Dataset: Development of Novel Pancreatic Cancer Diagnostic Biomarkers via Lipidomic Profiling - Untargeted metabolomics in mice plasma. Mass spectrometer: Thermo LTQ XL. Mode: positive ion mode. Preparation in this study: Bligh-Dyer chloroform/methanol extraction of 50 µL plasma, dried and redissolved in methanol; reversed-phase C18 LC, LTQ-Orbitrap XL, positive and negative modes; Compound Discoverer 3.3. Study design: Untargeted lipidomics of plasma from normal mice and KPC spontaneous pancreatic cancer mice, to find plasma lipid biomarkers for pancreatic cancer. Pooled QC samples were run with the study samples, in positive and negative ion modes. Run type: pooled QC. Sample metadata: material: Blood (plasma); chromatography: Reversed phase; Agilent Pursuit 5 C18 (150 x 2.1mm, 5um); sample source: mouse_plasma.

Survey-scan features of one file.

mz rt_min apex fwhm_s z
280.161 0.16 3.0e5 4 -
280.161 0.28 3.7e5 4 -
280.161 0.40 3.0e5 6 -
152.946 0.41 2.9e5 4 -
152.946 0.51 3.2e5 2 -
280.161 0.69 3.1e5 7 -
152.946 0.71 3.2e5 12 -
115.270 0.71 3.0e5 4 -
280.161 0.85 3.3e5 17 -
195.035 1.01 4.6e5 11 -
199.168 1.03 2.3e5 2 -
217.103 1.09 2.2e6 3 -
204.055 1.09 9.3e5 9 -
80.947 1.09 6.3e5 3 -
216.922 1.14 1.3e6 13 -
203.051 1.16 1.4e7 12 -
219.025 1.16 2.0e6 11 -
281.171 1.16 1.7e6 18 -
225.033 1.17 8.7e5 6 -
271.038 1.18 1.1e6 5 -
140.067 1.20 3.8e6 11 -
261.129 1.21 5.3e6 12 -
301.140 1.21 4.1e6 16 -
158.963 1.21 2.6e6 12 -
226.950 1.21 2.6e6 10 -
118.086 1.21 2.2e6 17 -
83.046 1.21 2.0e6 13 -
90.976 1.21 1.7e6 11 -
217.103 1.21 3.3e6 6 -
115.036 1.24 1.1e6 8 -
135.002 1.25 2.8e6 10 -
270.976 1.25 1.3e6 5 -
231.119 1.26 7.8e5 3 -
157.083 1.28 1.5e6 17 -
132.101 1.29 6.6e6 14 -
166.085 1.29 2.3e6 8 -
289.161 1.31 1.2e6 5 -
245.135 1.31 1.1e6 3 -
333.187 1.32 1.2e6 4 -
303.176 1.33 7.9e5 2 -
